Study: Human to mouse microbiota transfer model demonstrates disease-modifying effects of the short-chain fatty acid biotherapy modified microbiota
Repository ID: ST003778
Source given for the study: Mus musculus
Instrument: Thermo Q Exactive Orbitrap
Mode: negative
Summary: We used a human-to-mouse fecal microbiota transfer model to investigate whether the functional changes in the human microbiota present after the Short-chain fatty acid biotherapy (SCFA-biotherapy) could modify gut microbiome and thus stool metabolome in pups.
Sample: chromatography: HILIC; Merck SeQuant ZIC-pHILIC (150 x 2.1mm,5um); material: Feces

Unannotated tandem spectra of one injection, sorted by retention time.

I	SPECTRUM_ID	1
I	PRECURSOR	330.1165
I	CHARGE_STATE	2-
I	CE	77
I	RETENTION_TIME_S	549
Product m/z|I(rel)
520.2807|125
519.2784|389
343.1213|110
330.1147|204
299.0208|57
291.1371|112
290.6375|335
290.1360|944
281.1309|83
130.0871|84
128.0353|65
125.0245|60
123.0450|54
109.0293|49
99.0451|59
98.9559|48
97.0293|62
96.9600|1000
96.0090|53
95.9522|66
94.0298|63
87.0087|132
85.0294|113
80.9650|203
79.9572|408
73.0293|67
71.0135|94
59.0135|94
$$$$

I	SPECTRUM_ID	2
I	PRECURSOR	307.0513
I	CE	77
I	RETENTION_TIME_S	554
Product m/z|I(rel)
247.0282|64
245.0818|139
219.1034|23
216.0425|21
201.0919|67
191.1076|53
186.0686|49
178.0510|31
165.0558|19
163.1128|26
144.0663|26
139.0403|19
133.0686|29
114.0558|44
108.0451|24
97.0294|43
96.9600|20
95.0500|21
94.0298|31
88.0404|20
87.0087|30
85.0294|49
80.9650|130
79.9572|1000
73.0292|24
71.0136|41
61.9880|34
59.0135|44
$$$$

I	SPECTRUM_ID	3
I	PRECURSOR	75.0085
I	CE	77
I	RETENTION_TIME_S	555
Product m/z|I(rel)
75.0085|1000
52.8207|43
$$$$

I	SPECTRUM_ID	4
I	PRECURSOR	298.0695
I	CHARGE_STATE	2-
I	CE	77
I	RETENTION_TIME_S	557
Product m/z|I(rel)
225.0766|426
197.0454|237
182.0220|227
166.0633|196
165.0555|240
153.0555|134
151.0399|603
150.0321|71
137.0242|69
129.0193|75
123.0451|332
123.0086|129
121.0295|148
111.0086|115
96.9600|243
95.0137|86
94.0299|69
85.0294|1000
83.0499|75
83.0137|80
80.9649|145
79.9571|193
75.0087|68
72.9928|96
71.0135|206
61.9880|163
59.0135|185
57.0342|85
$$$$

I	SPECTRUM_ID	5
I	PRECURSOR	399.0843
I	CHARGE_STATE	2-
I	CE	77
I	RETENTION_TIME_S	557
Product m/z|I(rel)
284.0323|86
270.0485|140
269.0453|1000
195.0661|155
187.1096|95
169.0983|87
136.0528|88
130.0874|145
128.0350|189
117.0344|211
114.0560|230
114.0196|90
113.0356|85
113.0247|131
110.9756|94
110.0247|132
99.0085|116
98.0246|94
96.0091|93
88.0403|113
87.0086|120
85.0294|239
80.9650|334
79.9572|262
74.0243|95
72.9928|148
71.0136|269
59.0135|121
$$$$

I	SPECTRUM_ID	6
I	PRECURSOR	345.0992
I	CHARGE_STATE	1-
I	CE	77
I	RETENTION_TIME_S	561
Product m/z|I(rel)
257.1146|13
180.0383|41
179.0348|439
143.1188|21
136.0485|92
135.0451|1000
134.0373|61
130.0873|55
127.0513|12
124.0404|11
114.0560|15
113.0358|14
110.9758|14
109.0168|10
107.0502|17
96.0090|15
92.0656|11
89.0396|22
88.0403|17
87.0086|31
85.0294|12
80.9650|34
79.9572|43
74.0244|16
73.0405|11
71.0136|15
59.0134|15
$$$$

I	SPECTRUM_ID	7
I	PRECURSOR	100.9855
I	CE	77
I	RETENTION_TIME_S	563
Product m/z|I(rel)
100.9857|20
80.0118|13
73.0293|43
71.0138|26
71.0107|13
60.9927|737
59.0136|25
56.9954|1000
$$$$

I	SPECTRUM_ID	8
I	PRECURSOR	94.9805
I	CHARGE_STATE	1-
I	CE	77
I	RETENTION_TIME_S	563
Product m/z|I(rel)
94.9805|733
77.9694|57
76.9698|1000
75.9620|38
59.9669|21
$$$$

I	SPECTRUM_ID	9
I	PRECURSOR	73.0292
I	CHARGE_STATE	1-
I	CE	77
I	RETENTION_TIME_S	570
Product m/z|I(rel)
73.0292|1000
72.9928|49
$$$$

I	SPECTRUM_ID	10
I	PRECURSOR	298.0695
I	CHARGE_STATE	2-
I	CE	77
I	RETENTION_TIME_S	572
Product m/z|I(rel)
225.0766|376
197.0455|223
182.0218|189
166.0630|172
165.0557|253
153.0558|133
151.0400|599
142.0867|87
123.0450|333
123.0087|114
121.0295|161
114.0560|111
111.0087|120
97.0295|92
87.0085|93
85.0294|1000
83.0501|130
83.0138|99
80.9650|226
79.9572|202
75.0083|86
74.0246|88
72.9929|117
71.0135|288
65.0393|108
61.9880|184
59.0135|192
57.0341|93
$$$$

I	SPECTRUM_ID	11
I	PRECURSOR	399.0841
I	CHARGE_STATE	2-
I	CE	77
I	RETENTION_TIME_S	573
Product m/z|I(rel)
284.0337|141
270.0493|177
269.0455|1000
195.0654|172
169.0978|117
152.0718|117
131.0460|124
130.0872|114
128.0351|235
121.0295|108
117.0345|269
114.0560|248
113.0359|157
113.0243|245
99.0088|181
98.0246|111
96.0091|167
88.0405|120
87.0086|147
85.0293|268
83.0136|103
80.9650|324
79.9572|251
75.0085|121
72.9929|138
71.0135|325
65.0029|124
59.0135|155
$$$$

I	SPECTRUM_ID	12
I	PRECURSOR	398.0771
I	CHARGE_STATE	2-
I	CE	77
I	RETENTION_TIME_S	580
Product m/z|I(rel)
299.0561|326
284.0327|604
270.0495|181
269.0453|1000
235.0731|186
191.0825|280
163.0397|187
145.0980|163
130.0873|176
128.0351|467
119.0501|342
117.0346|335
114.0560|441
113.0355|206
113.0243|359
99.0086|278
96.0089|203
94.0296|207
87.0087|227
85.0293|480
80.9650|356
79.9571|327
74.0244|162
72.9929|248
71.0136|407
66.0345|176
65.0029|162
59.0134|289
$$$$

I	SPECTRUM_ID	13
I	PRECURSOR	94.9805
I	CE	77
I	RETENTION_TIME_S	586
Product m/z|I(rel)
94.9805|721
77.9694|59
76.9698|1000
75.9620|37
59.9669|24
$$$$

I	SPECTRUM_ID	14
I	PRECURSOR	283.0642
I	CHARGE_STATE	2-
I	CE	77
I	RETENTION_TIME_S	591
Product m/z|I(rel)
197.0456|321
195.0660|446
182.0219|286
153.0556|210
140.0350|112
136.0530|369
135.0453|200
128.0349|113
126.0559|156
124.0401|139
123.0088|164
122.0611|135
121.0295|405
114.0558|199
111.0086|130
108.0455|138
95.0140|124
94.0297|181
87.0086|212
85.0294|1000
80.9650|715
79.9573|283
75.0085|180
72.9929|135
71.0136|336
61.9880|287
59.0135|310
57.0342|118
$$$$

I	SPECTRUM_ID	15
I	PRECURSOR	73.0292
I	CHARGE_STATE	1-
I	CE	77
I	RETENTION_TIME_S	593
Product m/z|I(rel)
73.0292|1000
72.9928|31
$$$$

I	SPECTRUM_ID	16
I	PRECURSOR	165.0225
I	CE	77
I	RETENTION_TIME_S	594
Product m/z|I(rel)
165.0223|20
149.9991|20
148.0484|144
147.0451|1000
135.0447|11
119.0502|28
101.0243|28
91.0552|14
80.9651|15
79.9572|230
77.0064|33
73.0121|18
72.9928|47
72.0088|514
$$$$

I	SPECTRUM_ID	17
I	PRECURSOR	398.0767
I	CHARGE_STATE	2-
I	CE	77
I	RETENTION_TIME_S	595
Product m/z|I(rel)
299.0563|493
284.0325|1000
269.0451|846
233.1141|396
191.0827|452
163.0394|288
154.0622|274
145.0983|267
134.0374|270
128.0351|658
119.0502|543
117.0343|439
114.0560|589
113.0357|323
113.0243|383
99.0087|323
96.0089|394
94.0297|372
87.0087|276
85.0294|427
80.9650|665
79.9572|677
75.0085|280
74.0244|298
72.9929|304
71.0136|530
66.0345|364
59.0135|269
$$$$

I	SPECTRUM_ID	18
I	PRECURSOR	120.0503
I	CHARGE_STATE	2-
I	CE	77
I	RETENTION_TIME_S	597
Product m/z|I(rel)
191.4080|47
181.0866|106
157.9833|47
148.4195|46
142.0957|47
141.0919|545
137.0972|92
105.3102|45
93.0342|97
92.0653|83
83.0499|143
73.0293|70
71.0138|101
68.6738|39
59.3265|36
59.0135|1000
57.0341|81
$$$$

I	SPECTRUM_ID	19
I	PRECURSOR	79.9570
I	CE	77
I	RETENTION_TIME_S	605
Product m/z|I(rel)
79.9572|1000
74.0187|14
72.8871|13
69.0607|16
65.9578|39
63.9621|494
62.9837|13
52.4809|12
52.2874|13
$$$$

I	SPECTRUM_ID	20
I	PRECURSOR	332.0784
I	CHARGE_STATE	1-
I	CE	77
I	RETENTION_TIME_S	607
Product m/z|I(rel)
207.0487|21
206.0457|150
188.0352|68
171.0773|17
163.0594|141
162.0560|1000
161.0440|18
160.0403|127
147.0325|85
144.0454|31
134.0611|33
132.0454|33
130.0872|11
124.0402|16
123.0452|17
120.0455|33
119.0500|27
119.0330|15
118.0298|100
111.0086|15
108.0456|20
100.0402|28
88.0403|16
87.0087|19
80.9650|70
79.9572|49
71.0135|26
59.0134|15
$$$$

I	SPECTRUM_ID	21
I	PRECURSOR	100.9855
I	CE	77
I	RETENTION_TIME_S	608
Product m/z|I(rel)
80.0116|12
73.0293|14
71.0109|16
61.9961|11
60.9927|709
56.9954|1000
$$$$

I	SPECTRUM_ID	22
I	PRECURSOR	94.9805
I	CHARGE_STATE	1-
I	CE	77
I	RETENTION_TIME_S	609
Product m/z|I(rel)
94.9805|712
77.9694|56
76.9698|1000
75.9620|35
59.9669|22
$$$$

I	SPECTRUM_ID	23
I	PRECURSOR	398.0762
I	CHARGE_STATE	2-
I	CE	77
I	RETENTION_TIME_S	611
Product m/z|I(rel)
270.0486|157
269.0453|1000
233.1138|395
193.0502|157
154.0618|150
152.0717|112
145.0980|197
134.0374|306
131.0462|113
128.0714|146
128.0352|196
117.0345|214
114.0558|279
113.0357|159
113.0244|201
99.0087|185
96.0091|137
94.0295|106
88.0402|125
87.0086|141
85.0294|218
80.9650|305
79.9571|401
75.0084|106
72.9927|187
71.0135|324
65.0029|103
59.0135|155
$$$$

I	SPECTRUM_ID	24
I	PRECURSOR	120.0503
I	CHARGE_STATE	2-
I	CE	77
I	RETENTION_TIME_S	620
Product m/z|I(rel)
222.2980|27
181.0867|202
168.3906|30
163.0770|35
141.0919|296
137.0971|79
135.0813|92
117.6739|27
109.0656|50
104.6247|29
95.0138|34
93.0344|51
92.0504|30
91.7239|26
87.0083|28
85.4462|26
83.0500|179
79.9569|29
75.0084|53
73.0292|44
72.9927|115
71.0134|81
68.2746|30
61.0790|26
60.0168|32
59.0135|1000
57.0341|95
50.7529|24
$$$$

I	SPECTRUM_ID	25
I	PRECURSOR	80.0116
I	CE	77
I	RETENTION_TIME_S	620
Product m/z|I(rel)
65.9578|83
63.9621|1000
60.9927|73
$$$$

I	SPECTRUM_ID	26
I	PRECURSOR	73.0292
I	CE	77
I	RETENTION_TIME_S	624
Product m/z|I(rel)
73.0292|1000
72.9929|39
$$$$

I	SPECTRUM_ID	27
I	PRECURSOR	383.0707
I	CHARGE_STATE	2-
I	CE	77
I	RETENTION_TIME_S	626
Product m/z|I(rel)
270.0497|148
269.0454|1000
181.0367|565
163.0398|196
154.0618|96
145.0296|129
138.0562|63
138.0306|99
128.0353|111
125.0242|65
124.0403|71
119.0501|291
117.0346|332
114.0559|128
113.0244|137
110.0248|86
99.0088|159
96.0090|81
94.0298|80
92.0670|72
85.0293|158
80.9650|223
79.9572|158
75.0084|73
72.9928|156
71.0136|186
65.0029|84
59.0134|118
$$$$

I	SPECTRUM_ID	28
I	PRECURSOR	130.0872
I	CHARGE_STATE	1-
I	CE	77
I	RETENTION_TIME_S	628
Product m/z|I(rel)
130.0872|1000
84.0817|7
$$$$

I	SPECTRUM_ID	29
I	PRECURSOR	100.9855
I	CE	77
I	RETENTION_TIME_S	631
Product m/z|I(rel)
100.9853|17
73.0294|10
71.0112|17
60.9927|686
56.9954|1000
$$$$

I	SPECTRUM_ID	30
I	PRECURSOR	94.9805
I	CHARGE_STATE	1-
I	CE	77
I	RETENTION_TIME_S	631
Product m/z|I(rel)
94.9805|833
79.9571|105
77.9694|57
76.9698|1000
75.9620|36
66.0347|10
59.9669|22
$$$$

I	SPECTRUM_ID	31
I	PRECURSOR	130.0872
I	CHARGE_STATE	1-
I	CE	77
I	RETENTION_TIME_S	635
Product m/z|I(rel)
130.0872|1000
84.0816|8
$$$$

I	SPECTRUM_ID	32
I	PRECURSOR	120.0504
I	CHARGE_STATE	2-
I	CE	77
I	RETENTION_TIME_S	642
Product m/z|I(rel)
181.0870|232
161.6394|22
141.0919|347
137.0971|68
135.0814|99
109.0658|39
101.0244|38
99.0449|36
95.0494|21
93.0344|75
92.0502|36
89.0243|24
87.0087|121
83.0501|178
81.0344|26
80.0577|23
80.0267|28
77.8238|23
76.8763|19
75.0086|225
74.0320|27
73.0293|353
72.9929|510
71.0136|229
69.8532|19
60.0170|31
59.0135|1000
57.0341|79
$$$$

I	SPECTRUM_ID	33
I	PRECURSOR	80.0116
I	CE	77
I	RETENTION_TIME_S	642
Product m/z|I(rel)
69.1901|341
63.9622|1000
50.6467|310
$$$$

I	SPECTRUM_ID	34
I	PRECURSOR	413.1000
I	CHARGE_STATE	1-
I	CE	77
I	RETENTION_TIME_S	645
Product m/z|I(rel)
207.0491|26
206.0457|247
188.0351|69
163.0594|99
162.0840|10
162.0559|1000
162.0340|11
161.0440|11
160.0403|126
147.0325|97
144.0453|22
134.0610|40
132.0453|34
128.0351|11
120.0454|31
119.0499|20
118.0297|102
108.0454|10
90.0347|11
80.9650|12
79.9572|11
$$$$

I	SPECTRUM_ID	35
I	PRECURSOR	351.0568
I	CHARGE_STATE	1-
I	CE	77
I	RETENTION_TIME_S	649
Product m/z|I(rel)
204.0527|11
176.0576|16
172.0240|82
162.0561|21
158.0174|50
157.0130|1000
154.0624|11
150.0419|12
144.0452|13
135.0313|151
134.0233|245
128.0351|11
126.0312|15
126.0194|12
107.0125|15
106.0284|30
96.0453|12
94.0296|13
92.0253|37
82.0297|18
80.9650|46
79.9572|35
79.0174|11
71.0137|17
66.0093|14
65.9981|15
65.0142|15
61.9879|14
$$$$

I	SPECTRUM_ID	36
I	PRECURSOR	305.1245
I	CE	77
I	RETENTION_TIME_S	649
Product m/z|I(rel)
226.1165|31
225.1129|181
219.1252|14
148.0515|45
147.0813|11
96.9599|1000
79.9571|213
59.0134|270
$$$$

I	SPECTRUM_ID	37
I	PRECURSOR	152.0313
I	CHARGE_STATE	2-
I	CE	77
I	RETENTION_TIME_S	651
Product m/z|I(rel)
245.0486|72
108.0454|65
98.9558|51
96.9600|1000
95.9522|44
81.9529|16
79.9572|320
59.0135|164
$$$$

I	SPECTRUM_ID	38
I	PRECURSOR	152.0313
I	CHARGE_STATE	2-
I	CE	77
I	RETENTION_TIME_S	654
Product m/z|I(rel)
246.0522|10
245.0487|79
108.0454|35
98.9559|45
96.9600|1000
95.9522|48
81.9531|16
79.9572|328
59.0135|156
$$$$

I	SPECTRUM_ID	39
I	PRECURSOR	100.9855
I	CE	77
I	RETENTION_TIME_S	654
Product m/z|I(rel)
100.9856|13
80.0119|12
71.0111|11
60.9927|698
56.9954|1000
$$$$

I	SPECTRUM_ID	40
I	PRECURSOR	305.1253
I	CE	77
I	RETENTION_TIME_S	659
Product m/z|I(rel)
245.1042|32
226.1165|31
225.1131|172
219.1250|34
200.0837|11
148.0515|134
147.0813|11
147.0438|29
146.0360|15
142.0507|15
96.9600|1000
85.0293|12
80.9651|12
79.9572|211
71.0136|18
59.0135|278
$$$$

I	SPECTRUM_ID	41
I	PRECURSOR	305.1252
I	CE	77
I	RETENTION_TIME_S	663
Product m/z|I(rel)
245.1040|47
243.1248|15
226.1166|22
225.1130|158
219.1252|54
200.0828|18
160.0517|16
149.0553|14
148.0515|205
147.0438|49
146.0359|24
142.0510|38
132.0328|15
130.0663|18
126.0560|15
113.0242|15
99.0448|16
97.0658|16
96.9600|1000
89.0244|14
87.0087|21
85.0293|25
81.0343|15
80.9650|30
79.9572|223
72.9930|14
71.0135|47
59.0135|284
$$$$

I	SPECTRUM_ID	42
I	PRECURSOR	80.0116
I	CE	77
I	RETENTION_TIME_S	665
Product m/z|I(rel)
68.9431|586
63.9621|1000
52.0131|431
$$$$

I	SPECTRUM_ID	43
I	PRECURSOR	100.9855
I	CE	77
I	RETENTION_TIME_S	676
Product m/z|I(rel)
100.9857|12
71.0112|20
60.9927|679
56.9954|1000
$$$$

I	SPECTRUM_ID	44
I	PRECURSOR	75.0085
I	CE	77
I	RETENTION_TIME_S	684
Product m/z|I(rel)
75.0085|1000
72.9929|58
$$$$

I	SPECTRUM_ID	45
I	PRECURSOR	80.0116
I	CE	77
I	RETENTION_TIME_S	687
Product m/z|I(rel)
72.0236|264
65.0142|260
63.9621|367
61.9879|1000
60.9927|256
$$$$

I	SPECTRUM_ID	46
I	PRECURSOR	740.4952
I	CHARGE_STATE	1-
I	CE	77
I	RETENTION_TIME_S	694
Product m/z|I(rel)
451.3303|16
225.1610|18
128.0358|19
83.0502|14
81.0344|19
79.9571|15
61.9880|1000
$$$$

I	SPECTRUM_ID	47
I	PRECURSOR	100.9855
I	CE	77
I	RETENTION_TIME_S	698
Product m/z|I(rel)
100.9857|14
71.0112|10
61.9881|13
60.9928|661
56.9954|1000
$$$$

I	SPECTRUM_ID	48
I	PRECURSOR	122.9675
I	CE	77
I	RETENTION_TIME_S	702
Product m/z|I(rel)
122.9672|34
114.9649|32
109.0168|98
96.0453|52
95.0376|16
94.9806|28
94.0298|35
92.0669|12
82.0297|13
81.0219|27
79.9572|98
67.0300|11
66.0347|13
65.9982|10
61.9879|12
60.9927|25
59.9849|1000
56.9954|504
$$$$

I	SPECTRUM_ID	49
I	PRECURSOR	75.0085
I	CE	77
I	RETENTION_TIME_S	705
Product m/z|I(rel)
75.0085|1000
72.9928|49
$$$$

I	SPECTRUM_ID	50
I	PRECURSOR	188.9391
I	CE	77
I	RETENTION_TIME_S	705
Product m/z|I(rel)
188.9392|314
162.9595|18
161.0605|11
146.0608|28
146.0459|24
145.0617|15
118.0510|17
116.0715|12
114.9647|42
112.0404|34
102.0560|48
101.0719|14
100.9855|13
99.9861|22
99.0089|18
98.0246|80
88.0401|21
85.0293|18
84.0455|21
83.0502|22
80.9650|70
79.9572|122
74.0244|25
72.9928|13
71.0138|15
71.0109|14
59.9849|1000
56.9954|718
$$$$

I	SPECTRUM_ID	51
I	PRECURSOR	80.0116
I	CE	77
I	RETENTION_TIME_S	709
Product m/z|I(rel)
63.9620|1000
60.9931|430
$$$$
